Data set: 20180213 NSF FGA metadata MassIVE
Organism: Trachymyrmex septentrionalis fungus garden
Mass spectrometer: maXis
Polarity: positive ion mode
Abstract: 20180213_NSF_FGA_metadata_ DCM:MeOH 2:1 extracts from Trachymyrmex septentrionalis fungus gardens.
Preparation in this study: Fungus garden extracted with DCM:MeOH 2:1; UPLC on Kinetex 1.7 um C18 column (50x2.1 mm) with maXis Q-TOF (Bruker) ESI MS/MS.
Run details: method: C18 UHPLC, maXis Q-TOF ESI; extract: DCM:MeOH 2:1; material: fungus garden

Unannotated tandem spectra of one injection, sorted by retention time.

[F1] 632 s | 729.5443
strong (>30%): 433.3073 685.4270 686.4340 729.5437
medium (5-30%): 112.1137 125.0631 143.1139 150.1006 175.1137 203.1609 219.1720 219.2184 225.0229 233.1170 241.0732 258.2299 273.1859 289.2514 293.2193 319.2289 321.1386 380.2464 411.3224 431.3686 461.3449 522.3371 567.4080 587.4320 587.5009 634.4572 685.3813 687.4287 725.0433 725.5097 727.5265 727.9498

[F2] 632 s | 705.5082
strong (>30%): 173.1329 267.1200 295.1186 297.1365 495.2708 551.3373 703.5012 705.5071
medium (5-30%): 95.0877 125.0957 134.1027 188.9693 201.1714 229.1933 236.0970 243.0786 293.1433 299.2332 322.1619 374.2202 416.2743 435.6606 437.3714 438.3462 449.3028 452.3134 461.1490 495.3241 496.2754 551.2744 607.3674 607.4037 663.4434 663.4835 702.5620 703.2684

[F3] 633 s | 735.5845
strong (>30%): 732.5746 733.5745 735.5862
medium (5-30%): 121.9527 149.1324 170.0339 227.1478 229.1915 243.2077 259.2406 269.2187 270.2318 279.2260 293.2085 295.0943 295.1903 312.2217 323.2694 325.2063 383.2504 405.3498 420.7888 421.3547 423.3723 477.3214 477.3533 478.3231 481.3626 565.3466 598.5082 621.4578 687.6982 715.5740 717.5583 731.5443 733.6537

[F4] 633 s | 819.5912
strong (>30%): 751.5942 817.5682 819.6025
medium (5-30%): 115.0761 155.1109 171.1210 203.1397 205.2002 249.1147 265.1300 295.1578 305.1848 309.2443 319.1793 326.1658 326.2153 334.2188 380.3796 381.2317 432.2708 434.1663 461.3615 519.3775 625.3566 651.5981 738.9794 749.5886 752.5729 760.6229 802.8411 803.4711 815.5771 816.2263 816.6381 817.2486 817.9086

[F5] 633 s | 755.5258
strong (>30%): 423.3580 751.5748 753.6143 755.5206
medium (5-30%): 109.1052 125.0190 148.0882 149.1344 152.0923 177.1625 184.0707 189.0798 193.1181 193.2214 217.0876 233.1519 243.1736 307.1637 309.2655 311.2366 329.0892 422.3558 453.2979 455.3623 459.3615 461.3728 466.3601 505.4319 515.6205 616.4664 650.5465 709.7065 719.6049 735.6367 738.6148 753.5147

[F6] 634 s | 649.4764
strong (>30%): 211.0927
medium (5-30%): 159.1138 163.1452 169.0124 169.0808 181.0554 188.1505 198.0800 209.1341 212.0976 225.1097 227.0744 239.0865 301.2085 325.2795 335.1740 343.2953 413.1945 423.2781 445.0023 561.2862 589.3365 593.4277 605.4495 617.4442 645.4622 647.2348 647.4271 647.4847 647.5534
weak (<5%): 395.3688 579.2084 647.0919

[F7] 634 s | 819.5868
strong (>30%): 819.5952
medium (5-30%): 101.0709 123.0817 133.0968 149.1279 187.1516 212.0112 219.0838 233.1533 241.1988 246.0761 271.1216 307.1483 387.1716 446.3617 501.2765 604.4080 705.5947 706.4404 714.6421 731.5511 732.5026 735.5798 742.5256 749.5618 753.5415 775.0153 777.5601 785.5206 786.6813 816.2253 816.6063 816.8926 817.2618 817.5959 817.8912

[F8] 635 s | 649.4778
strong (>30%): 211.0940 649.4767
medium (5-30%): 121.0708 212.0961 239.0840 647.4335 647.4664
weak (<5%): 110.1060 376.3161 379.3388 407.3643 511.1606 620.4869

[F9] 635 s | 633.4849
strong (>30%): 195.1033 196.1028 633.4793
medium (5-30%): 115.9631 179.1772 191.1753 223.0954 225.1151 226.1085 227.1314 235.0960 267.1693 311.2957 317.9418 403.2350 467.7949 493.2452 547.4438 565.4628 587.5966 589.9719 603.4108 629.4562 631.4089 631.4940 631.5296 631.5717
weak (<5%): 593.9601

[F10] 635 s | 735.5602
strong (>30%): 423.3715 732.5506 733.5629
medium (5-30%): 139.0738 215.1649 229.1989 241.1927 247.1668 263.0434 309.2010 312.2098 321.2741 327.2119 356.2650 368.3058 401.2526 406.1790 407.3706 409.2688 424.3169 434.3191 436.3205 455.2339 458.3050 477.3283 480.2455 573.4764 647.1302 693.4272 693.4956 714.6572 717.5328 717.5960 731.5452 732.0526 733.6866

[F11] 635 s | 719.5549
strong (>30%): 719.5587
medium (5-30%): 133.1032 189.1699 192.1872 195.1095 209.1172 211.0950 241.0782 242.2165 251.1271 264.2010 280.1239 293.1602 294.2172 295.1810 299.3057 304.1949 309.1323 327.0716 385.2442 395.3351 421.3188 423.3663 453.1542 461.3350 591.4461 649.4749 651.4777 651.5599 653.4482 653.5347 659.4988 701.5558 716.5222 717.5121 717.5741

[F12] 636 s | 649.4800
strong (>30%): 211.0941 649.4787
medium (5-30%): 212.1006
weak (<5%): 647.4565

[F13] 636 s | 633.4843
strong (>30%): 195.0999 223.0955 631.4719
medium (5-30%): 168.9918 177.1625 178.1728 183.0616 196.1045 211.0904 223.1450 224.1232 225.1631 249.1206 257.0731 392.2011 411.3582 445.3562 449.0715 459.3178 512.4114 522.0035 541.4365 561.4278 564.9963 576.9764 589.4280 591.3898 603.4410 631.4117
weak (<5%): 586.4973 592.4376 599.4064

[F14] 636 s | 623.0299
strong (>30%): 415.9771 477.9876 540.0008 623.0327
medium (5-30%): 103.0093 125.9911 168.0725 207.9857 225.1115 247.1772 248.9109 268.9296 268.9945 269.9370 274.9339 289.9473 306.9535 309.9550 331.9528 334.9335 353.9541 354.9187 372.9542 375.9684 393.9727 394.0292 395.9651 413.9569 455.9771 457.9774 481.3191 540.0826 541.0131 546.9517 558.0137 619.4348

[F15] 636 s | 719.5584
strong (>30%): 719.5551
medium (5-30%): 95.0915 211.0968 213.0374 243.1518 279.1264 281.1388 295.1953 405.3526 407.3346 423.3677 461.2125 562.4329 577.5181 608.0206 649.4776 653.4482 716.5443 717.5543
weak (<5%): 120.9688 139.1119 147.1192 167.0711 191.1772 231.2073 275.0454 293.2103 294.2263 311.2696 424.4064 445.3410 605.3444 650.4689 651.5037 700.7247 715.5596

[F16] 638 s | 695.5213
strong (>30%): 663.4892 664.4890 695.5223
medium (5-30%): 109.0972 115.9644 117.9608 119.0860 120.9692 137.1341 150.0739 154.9855 171.1245 178.1588 189.1640 219.1758 234.1660 234.1878 272.2649 355.1850 385.2300 398.3203 423.3631 424.2970 431.3164 433.0233 445.3416 468.3611 621.9432 651.5670 652.5925 654.6016 665.4920 666.5067 692.5177 692.5897 693.4815

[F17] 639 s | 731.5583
strong (>30%): 293.2078 729.5466 731.5615
medium (5-30%): 107.9699 110.1083 173.1309 189.1759 204.1873 225.1084 255.1357 256.1399 277.2133 286.1585 289.1768 295.1476 295.2187 297.1744 300.2887 307.1937 309.1866 351.2607 423.3687 445.2915 459.3082 460.3257 475.2990 479.3355 504.3804 662.5337 663.5063 687.4435 688.4626 693.0118 727.9578 729.4730 729.6865

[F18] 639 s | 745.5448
strong (>30%): 489.3011 745.5431
medium (5-30%): 202.1805 238.1173 310.2319 323.2247 335.2177 337.2291 489.3532 489.3958 490.2936 727.5218 743.5247
weak (<5%): 205.1926 225.1639 228.1505 246.0933 265.1187 291.1504 293.2141 295.0666 304.1561 313.2818 424.3603 445.3416 447.3345 464.0493 466.3308 474.2843 475.3043 491.3030 600.5075 606.4886 703.5198 730.6040 741.5768

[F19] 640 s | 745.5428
strong (>30%): 489.3002 745.5415
medium (5-30%): 251.1109 321.2059 323.2206 324.2240 445.3380 490.3063 491.2899 743.5076 743.5643
weak (<5%): 120.0889 177.1601 202.1709 307.2267 309.2006 313.1819 313.2209 313.2689 335.2185 352.2527 353.2009 387.3451 391.0001 421.3466 453.3472 601.6008 612.4902 629.5866 643.4803 646.5106 675.5098 724.4788 729.5519 742.5225 743.6843

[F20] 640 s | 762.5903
strong (>30%): 339.2484 759.5829 760.5883 762.5940
medium (5-30%): 120.9687 145.9874 164.0078 164.0428 259.1624 285.1303 310.2489 322.1990 335.2404 336.2179 337.2654 353.2288 371.1549 413.2599 453.3604 457.3574 466.3393 494.3470 596.4077 606.4638 621.4877 650.4162 650.4621 651.4711 653.4637 688.5106 694.6005 745.5679 758.4779 758.5635 758.6169 759.5146

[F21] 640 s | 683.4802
strong (>30%): 615.4993 616.4999
medium (5-30%): 115.0882 137.1386 166.9977 168.0027 189.1627 191.1109 233.1647 241.1490 242.1399 245.2257 303.2389 313.2564 339.2705 368.9544 379.0467 397.2735 439.2010 440.2032 450.1754 469.2000 544.3049 547.2841 549.2975 585.4707 591.2894 600.9745 614.1411 614.7450 617.4694 617.5092 618.5062 680.4603 681.2670 681.5748

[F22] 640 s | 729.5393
strong (>30%): 423.3521 685.4301 686.4420 729.5452
medium (5-30%): 137.1015 163.1171 201.1374 226.8817 226.9556 265.1148 293.2151 317.2039 350.2003 362.2600 403.2896 433.2946 434.3123 456.3481 460.3262 461.0567 475.3183 493.3148 555.3010 564.5174 589.5125 597.2825 622.0529 649.3971 661.5060 663.5041 686.5096 711.5912 726.6108 727.4589 727.5019 727.9706

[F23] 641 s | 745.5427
strong (>30%): 489.2947 490.2991 745.5347
medium (5-30%): 167.0419 205.1944 244.1458 285.2135 322.2067 323.2201 324.2331 335.2163 338.1922 352.1941 445.3481 461.2905 491.3028 551.3475 589.4621 590.4128 629.4751 689.5192 701.4914 742.5814 743.5446
weak (<5%): 133.0766 136.0829 271.1548 318.0596 423.3677 487.1617 490.9597 491.2620 563.3936 564.4095 617.4908 677.5723

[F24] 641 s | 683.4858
strong (>30%): 615.4986 616.5015
medium (5-30%): 219.1722 231.1585 243.2211 260.0432 275.1318 279.1112 291.1230 296.2365 298.8531 301.1508 313.2773 315.1520 323.1832 335.2266 424.3834 484.0211 492.1742 551.2406 555.3983 563.6694 581.4952 581.7130 584.4566 608.3651 615.4161 617.4854 628.5101 664.6283 679.4850 679.5429 681.4688

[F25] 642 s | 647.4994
strong (>30%): 209.1144 211.1003
medium (5-30%): 109.0989 161.1313 167.9911 179.0703 237.1078 339.0441 487.0659 586.4608 645.1281 645.4116 645.4882 645.5341
weak (<5%): 221.1922 231.1398 317.1769 363.3616

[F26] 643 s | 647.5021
strong (>30%): 209.1167 211.0950 239.1298 647.5036
medium (5-30%): 98.9847 162.1148 177.1655 179.0662 209.0733 212.1003 219.1359 221.8056 237.0896 289.0833 303.1531 394.2693 407.3873 411.2011 435.0554 600.5690 604.4714 605.4633 631.4822 644.4248 644.5344 644.6419 645.4199 645.4991

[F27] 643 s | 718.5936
strong (>30%): 715.5491 718.5898
medium (5-30%): 111.0806 120.9665 171.1197 178.1802 209.1162 219.1559 226.9311 253.1603 261.2189 279.1589 293.2116 307.2126 351.2712 413.3608 438.6658 453.3827 461.1905 463.3317 464.3600 495.2695 495.3480 577.5092 598.4963 618.5185 620.4816 621.4398 651.4851 655.0467 659.0576 679.0183 700.6809 703.5566 716.5607 716.6024

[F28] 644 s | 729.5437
strong (>30%): 197.1426 207.1437 249.1058 255.1413 267.1225 288.1711 292.2174 293.2178 316.2288 331.2367 362.2621 405.3507 424.3644 435.3137 437.3413 445.3458 475.3164 477.3347 494.2753 576.9693 630.5140 631.4723 659.4938 685.4490 686.4401 687.4353 726.5218 727.4691 727.9689
medium (5-30%): 215.1757 445.8199 515.4488 591.5117 662.5233 686.7026 700.6170

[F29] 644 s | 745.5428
strong (>30%): 489.2982 743.5545 745.5460
medium (5-30%): 123.1188 174.1543 183.0454 185.0478 195.0753 217.1641 311.2296 323.2206 324.2214 330.1511 351.2124 367.2823 408.3061 410.2735 412.9615 443.3019 445.3409 447.3221 461.1965 490.2990 491.3003 574.3665 641.4925 650.6880 676.6130 677.4587 677.5899 678.5728 680.5983 697.5446 742.5088 742.7123 743.5066

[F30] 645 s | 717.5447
strong (>30%): 717.5350
medium (5-30%): 115.9685 161.1294 176.1490 189.1696 191.1815 229.1797 234.2491 235.0191 275.2055 288.1953 292.2038 301.2162 307.2461 311.1548 313.1230 402.1913 419.2935 439.2346 469.3523 483.0032 485.4244 495.3258 577.5110 622.0131 645.4687 648.5172 649.5273 657.3978 659.4783 673.3055 675.5215 689.5382 699.5364 714.5560 715.5568

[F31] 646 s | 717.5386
strong (>30%): 717.5368
medium (5-30%): 121.9607 195.1748 215.1370 243.2160 249.0522 293.2100 294.2154 452.2412 461.3160 463.3023 577.5002 597.4764 634.9783 648.5545 714.5467 715.5620
weak (<5%): 124.0890 197.1343 198.1390 205.1978 219.2073 225.1056 226.1183 275.2056 277.1409 277.2343 295.1536 341.0112 363.2028 441.3637 486.3494 516.9968 580.2031 605.4617 615.3626

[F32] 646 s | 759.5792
strong (>30%): 349.1978 650.4576 756.5157 757.5679 759.5814
medium (5-30%): 152.1073 159.1171 184.0804 190.1707 231.1738 265.1741 290.1378 306.1388 319.2137 335.2192 336.2315 338.2350 351.2156 362.2066 379.3211 393.2894 405.3531 409.3447 415.2213 424.3518 454.3879 491.3158 494.3365 507.2697 525.2997 586.5092 651.4627 719.4583 720.4692 755.5095 757.5202

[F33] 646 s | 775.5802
strong (>30%): 337.2367 733.5671 734.5869 773.5779 773.6276 775.5799
medium (5-30%): 124.0903 140.0693 173.1258 177.1587 203.1888 207.0970 249.1207 299.1966 321.2529 339.1808 351.2520 368.2086 368.2341 375.2617 399.2206 461.3228 473.2945 577.4717 588.3085 603.4343 605.4395 628.3483 633.4734 705.5443 714.5341 732.5628 734.5262 735.5690 744.5580 772.0194

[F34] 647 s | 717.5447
strong (>30%): 717.5385
medium (5-30%): 108.0915 117.9622 169.0051 189.1649 310.2362 675.5530 715.5479 715.5942
weak (<5%): 124.9334 135.1155 192.9825 215.1343 221.1695 233.1904 289.1397 305.1906 311.1465 324.0929 392.2415 406.3609 418.3044 442.2912 455.2257 461.2788 463.2794 463.3122 549.2620 573.4814 591.4492 599.4925 643.8825 647.5583 648.5712 649.0538 669.6107

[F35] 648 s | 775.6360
strong (>30%): 773.5787 775.6357
medium (5-30%): 123.0060 149.0279 163.0315 207.1016 208.1068 229.0915 233.1148 243.2086 249.1114 250.1833 277.2153 279.0362 319.2264 321.2002 327.3077 333.2062 333.2557 335.1478 337.2403 365.2021 367.2249 422.3538 447.3668 452.3682 478.2617 491.3131 524.3447 602.4588 604.4682 662.5216 731.5833 733.5524 734.5762 761.5927

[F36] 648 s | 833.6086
strong (>30%): 355.0696 721.4856 833.6034
medium (5-30%): 109.1060 121.1114 145.0867 171.1226 225.0445 265.0189 267.0863 268.0886 281.0528 281.1825 282.0515 285.0975 356.0724 361.1942 441.2491 489.0558 543.3764 593.0459 603.4844 739.5127 743.6338 753.9664 762.5973 763.6771 766.5681 767.5950 774.5892 786.4487 793.6183 800.5406 831.4164 831.5974 831.6663

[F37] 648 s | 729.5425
strong (>30%): 729.5410
medium (5-30%): 149.1306 187.0422 223.1349 232.1682 239.1258 245.1605 255.1074 255.1447 291.1899 293.2150 296.2131 307.1992 321.1710 334.1377 337.2872 359.2135 399.3933 424.3789 441.0392 451.3327 456.3889 461.3315 463.3447 475.3152 477.3362 504.0075 617.4576 661.4752 662.5063 663.5233 685.4523 697.5355 715.5684 727.4658 727.5388

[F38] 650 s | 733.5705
strong (>30%): 293.2090 295.2226 663.4942 715.5665 717.5706 731.5554 733.5778
medium (5-30%): 95.0963 133.0900 135.0812 135.1226 137.0987 149.1309 165.0941 225.1124 227.1755 237.2231 265.1901 294.2103 306.1791 337.1798 369.2323 435.3293 445.3385 483.3189 491.3295 581.3674 605.4399 665.4877 667.5757 676.5953 678.6105 693.5328 717.5392 730.5386 730.5814

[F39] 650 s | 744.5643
strong (>30%): 676.5823 677.5829
medium (5-30%): 95.0869 124.0757 131.1079 136.1273 195.0222 243.1353 248.2412 296.1884 302.1422 307.1828 319.2328 338.1668 345.3191 381.2819 395.3266 423.3298 431.3444 433.3162 436.2995 489.2914 493.3199 560.4575 578.5307 593.4742 619.4703 663.4982 676.0049 678.6086 684.4841 698.5554 704.5585 729.4695 741.5634 742.5333

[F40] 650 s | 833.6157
strong (>30%): 105.0638 169.0576 179.1495 185.0563 191.1825 255.1108 256.8425 259.1255 265.0823 281.0463 286.0849 299.0689 322.2615 328.2382 340.1523 389.1272 408.3602 545.8549 555.0142 590.3301 608.3336 649.4778 655.4680 676.5786 695.6003 746.5856 762.5883 765.5860 769.5065 771.5475 776.6296 787.5247 797.5930 824.8023 831.5764 831.6407
